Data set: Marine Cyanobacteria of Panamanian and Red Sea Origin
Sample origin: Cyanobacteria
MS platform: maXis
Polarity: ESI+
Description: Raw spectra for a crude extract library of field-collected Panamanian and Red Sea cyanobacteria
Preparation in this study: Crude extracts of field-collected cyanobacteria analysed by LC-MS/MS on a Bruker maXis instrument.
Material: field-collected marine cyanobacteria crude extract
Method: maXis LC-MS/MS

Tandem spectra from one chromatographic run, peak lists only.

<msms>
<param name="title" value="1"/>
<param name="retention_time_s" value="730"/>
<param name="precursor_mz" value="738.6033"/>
<mzs>253.070 271.085 209.081 735.538 191.073 181.049 207.066 383.206 235.059 495.325</mzs>
<intensities>100 47 33 32 31 30 30 30 27 27</intensities>
</msms>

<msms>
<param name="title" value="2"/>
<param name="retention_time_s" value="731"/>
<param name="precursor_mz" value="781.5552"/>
<mzs>346.167 726.492 300.161 318.169 614.362 364.175 254.153 282.149 273.150 554.346</mzs>
<intensities>100 74 60 52 36 36 32 30 30 30</intensities>
</msms>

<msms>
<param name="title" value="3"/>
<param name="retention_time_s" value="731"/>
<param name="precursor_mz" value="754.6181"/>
<mzs>647.449 495.330 383.209 181.049 253.071 535.327 607.443 209.078 163.074 496.330</mzs>
<intensities>100 30 25 25 21 20 19 11 11 10</intensities>
</msms>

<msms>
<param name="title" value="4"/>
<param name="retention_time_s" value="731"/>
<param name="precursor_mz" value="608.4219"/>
<mzs>605.403 606.404 480.337 221.042 433.258 493.277 207.068 149.056 256.076 225.075</mzs>
<intensities>100 52 11 11 10 10 9 9 8 8</intensities>
</msms>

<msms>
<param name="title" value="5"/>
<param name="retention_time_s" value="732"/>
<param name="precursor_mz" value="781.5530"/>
<mzs>346.163 726.498 300.158 328.158 781.543 318.169 301.140 778.567 420.239 554.352</mzs>
<intensities>100 60 45 40 37 25 21 20 19 19</intensities>
</msms>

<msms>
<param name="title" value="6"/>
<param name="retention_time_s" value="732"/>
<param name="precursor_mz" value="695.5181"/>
<mzs>320.151 640.452 588.345 416.203 528.330 256.130 274.145 302.141 692.516 228.136</mzs>
<intensities>100 58 54 45 39 34 32 27 25 24</intensities>
</msms>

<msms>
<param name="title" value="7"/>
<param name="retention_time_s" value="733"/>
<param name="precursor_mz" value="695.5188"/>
<mzs>320.150 640.452 256.134 528.328 302.139 588.349 274.145 506.348 292.155 394.228</mzs>
<intensities>100 50 45 41 38 33 31 27 25 25</intensities>
</msms>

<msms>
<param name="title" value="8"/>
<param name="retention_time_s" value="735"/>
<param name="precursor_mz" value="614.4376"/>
<mzs>614.438 502.313 503.309 239.055 241.069 390.185 211.089 372.180 612.556 611.442</mzs>
<intensities>100 14 11 10 10 9 8 8 8 7</intensities>
</msms>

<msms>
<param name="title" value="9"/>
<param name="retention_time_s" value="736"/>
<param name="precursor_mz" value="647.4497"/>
<mzs>647.450 535.321 536.327 423.197 311.066 517.310 155.066 297.098 537.325 518.414</mzs>
<intensities>100 12 6 4 4 4 3 3 3 2</intensities>
</msms>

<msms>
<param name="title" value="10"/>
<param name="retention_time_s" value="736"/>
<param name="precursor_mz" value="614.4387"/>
<mzs>614.438 502.314 390.194 503.317 504.323 611.418 372.178 391.190 95.084 204.133</mzs>
<intensities>100 24 7 5 5 5 4 4 3 3</intensities>
</msms>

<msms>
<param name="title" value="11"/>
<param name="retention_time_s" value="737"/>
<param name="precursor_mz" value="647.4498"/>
<mzs>647.449 535.324 423.196 264.269 536.336 632.622 424.193 282.276 517.312 644.827</mzs>
<intensities>100 20 11 6 5 5 4 3 3 2</intensities>
</msms>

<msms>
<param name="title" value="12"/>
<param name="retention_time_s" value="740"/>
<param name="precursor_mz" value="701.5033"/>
<mzs>701.504 459.320 375.194 589.372 274.147 302.145 528.323 320.147 488.288 699.578</mzs>
<intensities>100 22 13 13 12 11 11 10 10 10</intensities>
</msms>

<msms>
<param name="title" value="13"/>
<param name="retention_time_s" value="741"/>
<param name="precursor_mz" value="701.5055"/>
<mzs>701.507 589.379 302.129 274.143 459.322 590.376 460.320 699.603 361.232 376.164</mzs>
<intensities>100 25 22 21 18 16 11 11 11 11</intensities>
</msms>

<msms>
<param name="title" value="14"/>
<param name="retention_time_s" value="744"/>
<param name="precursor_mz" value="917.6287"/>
<mzs>917.627 914.608 351.103 915.609 914.670 857.603 858.614 639.300 551.257 859.652</mzs>
<intensities>100 37 26 22 15 10 9 9 8 8</intensities>
</msms>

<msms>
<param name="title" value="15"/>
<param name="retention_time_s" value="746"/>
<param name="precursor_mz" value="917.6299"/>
<mzs>917.627 351.106 915.599 914.593 914.666 742.446 859.601 790.005 333.100 621.270</mzs>
<intensities>100 30 29 22 15 12 12 12 12 10</intensities>
</msms>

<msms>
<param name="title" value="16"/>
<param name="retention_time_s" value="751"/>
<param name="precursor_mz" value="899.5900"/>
<mzs>899.594 625.263 621.260 607.257 843.573 840.588 561.238 897.627 591.265 407.182</mzs>
<intensities>100 84 51 47 44 39 36 35 33 33</intensities>
</msms>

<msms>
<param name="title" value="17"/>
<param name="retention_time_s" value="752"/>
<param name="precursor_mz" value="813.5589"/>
<mzs>539.262 813.557 538.253 594.400 540.272 810.544 756.534 754.535 588.360 541.384</mzs>
<intensities>100 75 56 25 25 20 18 18 17 15</intensities>
</msms>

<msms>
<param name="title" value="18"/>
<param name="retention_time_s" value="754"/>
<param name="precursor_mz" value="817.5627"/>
<mzs>817.560 539.264 323.114 305.103 540.272 538.257 706.525 759.502 259.095 594.394</mzs>
<intensities>100 86 68 62 42 39 34 32 25 22</intensities>
</msms>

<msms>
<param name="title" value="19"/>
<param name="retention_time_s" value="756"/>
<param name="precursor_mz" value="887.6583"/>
<mzs>887.654 609.268 775.534 776.537 608.262 610.270 549.251 591.256 592.260 777.529</mzs>
<intensities>100 20 10 9 7 6 5 5 4 4</intensities>
</msms>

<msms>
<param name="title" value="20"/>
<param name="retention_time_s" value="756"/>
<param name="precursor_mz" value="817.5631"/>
<mzs>817.563 323.110 539.263 759.500 305.101 815.556 259.100 706.523 538.254 283.115</mzs>
<intensities>100 66 43 33 32 23 22 22 17 17</intensities>
</msms>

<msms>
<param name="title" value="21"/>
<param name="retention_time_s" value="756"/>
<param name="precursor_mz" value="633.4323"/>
<mzs>633.433 409.186 521.310 630.507 631.448 524.316 630.294 517.400 410.189 255.214</mzs>
<intensities>100 19 17 11 9 9 8 7 6 5</intensities>
</msms>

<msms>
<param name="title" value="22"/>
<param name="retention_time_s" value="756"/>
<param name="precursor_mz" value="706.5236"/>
<mzs>706.519 306.135 594.399 702.508 260.136 482.276 278.138 307.143 704.584 704.509</mzs>
<intensities>100 32 24 21 17 12 12 12 11 11</intensities>
</msms>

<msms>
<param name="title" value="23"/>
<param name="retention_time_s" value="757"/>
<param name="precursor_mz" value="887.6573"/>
<mzs>887.657 609.271 775.532 608.263 591.259 549.246 611.279 663.414 776.531 548.239</mzs>
<intensities>100 17 9 9 8 7 6 6 5 4</intensities>
</msms>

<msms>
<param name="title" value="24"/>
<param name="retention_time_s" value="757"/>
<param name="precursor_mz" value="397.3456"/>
<mzs>397.345 97.065 109.066 265.110 187.149 131.084 135.119 185.133 147.114 148.126</mzs>
<intensities>100 12 11 8 8 8 8 8 8 8</intensities>
</msms>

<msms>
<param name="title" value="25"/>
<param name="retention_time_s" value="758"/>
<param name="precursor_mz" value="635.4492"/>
<mzs>635.449 633.432 524.324 523.325 521.310 409.182 411.192 522.305 580.399 525.324</mzs>
<intensities>100 46 14 12 10 7 4 4 4 4</intensities>
</msms>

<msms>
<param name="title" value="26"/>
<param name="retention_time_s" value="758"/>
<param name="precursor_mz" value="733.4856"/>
<mzs>733.487 621.365 279.088 622.374 673.461 730.520 509.234 617.403 731.518 449.217</mzs>
<intensities>100 11 9 7 7 6 6 5 4 4</intensities>
</msms>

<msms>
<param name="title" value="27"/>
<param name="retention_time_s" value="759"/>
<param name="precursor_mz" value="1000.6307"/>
<mzs>1000.633 444.198 997.681 359.046 380.189 940.621 118.119 426.193 942.621 998.709</mzs>
<intensities>100 27 16 16 15 15 12 11 10 10</intensities>
</msms>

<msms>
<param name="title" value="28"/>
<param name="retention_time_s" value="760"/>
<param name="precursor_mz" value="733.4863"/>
<mzs>733.487 279.086 561.338 621.357 673.466 297.097 261.076 730.527 674.465 207.100</mzs>
<intensities>100 15 11 10 9 8 7 6 6 5</intensities>
</msms>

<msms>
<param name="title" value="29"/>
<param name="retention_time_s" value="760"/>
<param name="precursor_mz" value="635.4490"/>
<mzs>635.450 633.438 523.320 522.308 409.185 521.308 633.609 524.327 295.186 633.169</mzs>
<intensities>100 55 15 11 10 8 5 4 4 4</intensities>
</msms>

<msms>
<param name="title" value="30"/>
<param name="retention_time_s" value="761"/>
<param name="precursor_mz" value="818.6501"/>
<mzs>818.648 816.564 539.261 706.524 305.099 815.563 538.255 540.268 323.116 260.132</mzs>
<intensities>100 55 35 23 17 16 15 15 15 14</intensities>
</msms>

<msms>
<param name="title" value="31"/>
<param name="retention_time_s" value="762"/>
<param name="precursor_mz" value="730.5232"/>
<mzs>673.460 730.522 279.087 561.338 235.096 261.074 297.097 562.341 621.358 618.393</mzs>
<intensities>100 97 68 49 40 39 36 28 28 24</intensities>
</msms>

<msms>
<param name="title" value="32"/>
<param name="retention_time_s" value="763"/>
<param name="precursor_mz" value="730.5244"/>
<mzs>279.084 730.521 297.096 673.460 561.339 233.077 621.362 207.102 353.162 251.093</mzs>
<intensities>100 75 49 44 38 38 30 29 26 25</intensities>
</msms>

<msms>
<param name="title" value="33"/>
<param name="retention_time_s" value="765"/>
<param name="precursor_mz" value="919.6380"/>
<mzs>917.620 916.609 919.639 915.602 351.108 378.186 856.599 857.596 332.184 316.098</mzs>
<intensities>100 75 36 31 24 15 14 14 10 9</intensities>
</msms>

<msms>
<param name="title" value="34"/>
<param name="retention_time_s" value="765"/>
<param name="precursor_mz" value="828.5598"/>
<mzs>828.562 334.163 826.691 768.537 374.160 770.558 769.536 718.451 656.417 771.559</mzs>
<intensities>100 20 20 19 15 13 11 11 10 9</intensities>
</msms>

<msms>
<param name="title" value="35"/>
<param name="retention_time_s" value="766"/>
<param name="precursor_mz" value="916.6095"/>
<mzs>916.610 914.595 360.181 856.591 592.265 858.597 913.600 314.180 351.109 855.603</mzs>
<intensities>100 50 13 12 11 10 9 8 8 8</intensities>
</msms>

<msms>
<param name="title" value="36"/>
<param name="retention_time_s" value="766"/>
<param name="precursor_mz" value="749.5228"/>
<mzs>709.382 711.381 710.382 749.519 712.378 747.505 693.352 495.300 688.521 711.503</mzs>
<intensities>100 62 56 28 16 12 9 6 5 4</intensities>
</msms>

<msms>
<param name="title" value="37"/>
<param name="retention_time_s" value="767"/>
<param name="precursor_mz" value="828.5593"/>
<mzs>828.558 334.163 768.535 826.688 374.159 769.541 295.118 656.412 771.563 346.164</mzs>
<intensities>100 27 24 24 15 13 12 11 11 11</intensities>
</msms>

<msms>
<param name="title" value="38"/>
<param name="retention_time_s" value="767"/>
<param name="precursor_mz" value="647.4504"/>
<mzs>647.447 535.328 286.144 423.197 245.113 536.328 258.146 264.265 211.058 475.296</mzs>
<intensities>100 18 13 9 9 7 7 6 6 5</intensities>
</msms>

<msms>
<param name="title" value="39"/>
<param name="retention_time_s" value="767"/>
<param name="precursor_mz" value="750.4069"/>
<mzs>709.382 711.382 710.386 712.383 747.498 693.349 748.526 711.449 495.295 750.410</mzs>
<intensities>100 72 50 19 6 6 5 5 5 4</intensities>
</msms>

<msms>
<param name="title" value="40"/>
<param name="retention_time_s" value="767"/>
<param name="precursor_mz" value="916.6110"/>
<mzs>916.611 914.594 856.590 321.132 854.577 913.606 855.580 575.257 314.174 360.181</mzs>
<intensities>100 59 20 15 15 14 14 12 12 12</intensities>
</msms>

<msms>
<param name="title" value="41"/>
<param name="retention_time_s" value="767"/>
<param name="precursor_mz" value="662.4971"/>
<mzs>662.498 420.306 550.367 646.624 659.467 466.310 262.253 178.044 551.369 438.246</mzs>
<intensities>100 21 16 15 10 9 8 7 6 6</intensities>
</msms>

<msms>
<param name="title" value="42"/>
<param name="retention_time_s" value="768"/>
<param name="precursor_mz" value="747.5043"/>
<mzs>709.382 710.384 711.382 747.508 744.545 693.352 745.561 709.525 712.378 495.297</mzs>
<intensities>100 40 22 8 4 3 2 2 2 2</intensities>
</msms>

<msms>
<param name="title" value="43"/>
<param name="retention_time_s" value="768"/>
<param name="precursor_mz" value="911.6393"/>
<mzs>911.650 856.583 592.265 637.296 591.260 388.236 354.163 682.451 332.171 336.156</mzs>
<intensities>100 88 56 53 51 48 43 42 42 42</intensities>
</msms>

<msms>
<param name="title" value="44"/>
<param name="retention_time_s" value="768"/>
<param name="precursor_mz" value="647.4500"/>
<mzs>647.449 535.322 536.326 211.060 229.072 423.197 286.142 475.304 318.180 537.335</mzs>
<intensities>100 22 10 7 6 6 5 4 3 2</intensities>
</msms>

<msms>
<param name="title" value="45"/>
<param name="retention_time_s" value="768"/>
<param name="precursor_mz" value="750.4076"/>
<mzs>709.381 710.383 711.381 712.381 713.384 693.350 747.499 694.348 695.351 748.530</mzs>
<intensities>100 46 40 19 6 3 3 3 3 3</intensities>
</msms>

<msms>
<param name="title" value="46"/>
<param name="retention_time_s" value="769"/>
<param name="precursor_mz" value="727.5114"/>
<mzs>727.504 391.284 294.136 279.083 233.081 239.098 477.318 725.458 685.439 725.560</mzs>
<intensities>100 44 32 31 27 24 19 19 19 19</intensities>
</msms>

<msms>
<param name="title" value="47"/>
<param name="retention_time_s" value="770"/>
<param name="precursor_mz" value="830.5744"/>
<mzs>830.574 828.557 770.552 334.165 295.119 277.107 768.540 306.170 716.433 827.676</mzs>
<intensities>100 60 25 24 23 14 14 11 9 9</intensities>
</msms>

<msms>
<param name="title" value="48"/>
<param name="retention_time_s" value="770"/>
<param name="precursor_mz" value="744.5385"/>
<mzs>709.378 744.538 742.521 632.410 630.394 520.284 693.358 741.534 631.408 118.121</mzs>
<intensities>100 55 30 14 8 8 7 6 5 5</intensities>
</msms>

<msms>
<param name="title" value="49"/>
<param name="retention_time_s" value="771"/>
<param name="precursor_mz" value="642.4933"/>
<mzs>535.325 181.048 309.133 383.207 439.270 423.200 253.070 235.060 207.062 327.144</mzs>
<intensities>100 79 50 45 45 39 36 28 27 25</intensities>
</msms>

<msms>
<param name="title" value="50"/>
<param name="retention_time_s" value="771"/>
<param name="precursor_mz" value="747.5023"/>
<mzs>709.380 710.383 711.379 747.500 251.090 744.538 745.543 693.346 205.085 712.378</mzs>
<intensities>100 35 27 20 7 7 4 3 3 2</intensities>
</msms>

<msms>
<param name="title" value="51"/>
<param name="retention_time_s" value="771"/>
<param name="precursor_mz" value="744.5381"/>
<mzs>709.379 744.536 251.090 742.521 575.350 687.482 205.085 630.398 632.415 269.099</mzs>
<intensities>100 57 46 37 16 14 14 12 10 8</intensities>
</msms>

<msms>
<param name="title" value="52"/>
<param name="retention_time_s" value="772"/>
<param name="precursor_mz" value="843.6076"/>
<mzs>843.604 565.242 503.243 783.583 217.101 841.688 649.482 521.269 277.147 279.086</mzs>
<intensities>100 26 19 18 17 15 14 14 13 12</intensities>
</msms>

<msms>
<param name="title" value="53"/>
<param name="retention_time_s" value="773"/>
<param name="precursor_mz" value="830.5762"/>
<mzs>830.574 828.560 770.554 334.163 827.690 771.561 277.108 288.159 295.118 826.688</mzs>
<intensities>100 17 15 10 7 7 5 5 5 4</intensities>
</msms>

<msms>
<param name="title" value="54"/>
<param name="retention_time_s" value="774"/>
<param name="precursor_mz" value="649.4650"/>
<mzs>649.465 647.451 213.076 535.324 477.319 589.442 423.200 537.341 195.065 590.448</mzs>
<intensities>100 54 21 11 9 9 8 7 5 5</intensities>
</msms>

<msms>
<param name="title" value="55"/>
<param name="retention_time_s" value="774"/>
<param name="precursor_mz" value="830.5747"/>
<mzs>830.576 828.557 334.164 277.108 770.553 295.117 826.701 352.176 288.158 278.110</mzs>
<intensities>100 16 16 16 14 10 9 9 8 8</intensities>
</msms>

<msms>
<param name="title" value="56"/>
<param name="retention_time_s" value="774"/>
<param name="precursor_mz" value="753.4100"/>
<mzs>709.382 711.382 710.385 712.384 713.385 693.350 749.510 750.513 695.349 694.351</mzs>
<intensities>100 98 76 45 11 5 4 4 3 3</intensities>
</msms>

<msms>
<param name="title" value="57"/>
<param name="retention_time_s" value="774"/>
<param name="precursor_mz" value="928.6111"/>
<mzs>928.617 926.653 326.174 354.169 372.180 926.545 344.183 868.591 925.537 608.260</mzs>
<intensities>100 15 13 12 11 11 11 9 8 8</intensities>
</msms>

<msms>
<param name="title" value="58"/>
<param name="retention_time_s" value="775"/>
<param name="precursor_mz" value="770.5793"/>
<mzs>770.578 146.117 663.403 391.280 768.652 623.414 662.467 235.133 767.558 233.084</mzs>
<intensities>100 92 66 37 30 27 26 26 25 24</intensities>
</msms>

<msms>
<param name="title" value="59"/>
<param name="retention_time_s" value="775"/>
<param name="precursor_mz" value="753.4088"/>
<mzs>709.382 711.381 710.384 712.382 713.384 693.345 695.348 694.351 750.512 749.510</mzs>
<intensities>100 85 59 37 7 7 5 3 3 3</intensities>
</msms>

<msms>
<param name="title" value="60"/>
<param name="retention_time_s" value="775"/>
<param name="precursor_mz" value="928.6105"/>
<mzs>928.613 344.188 372.178 868.593 390.190 925.549 926.664 354.168 869.597 391.194</mzs>
<intensities>100 18 13 11 11 11 10 9 8 8</intensities>
</msms>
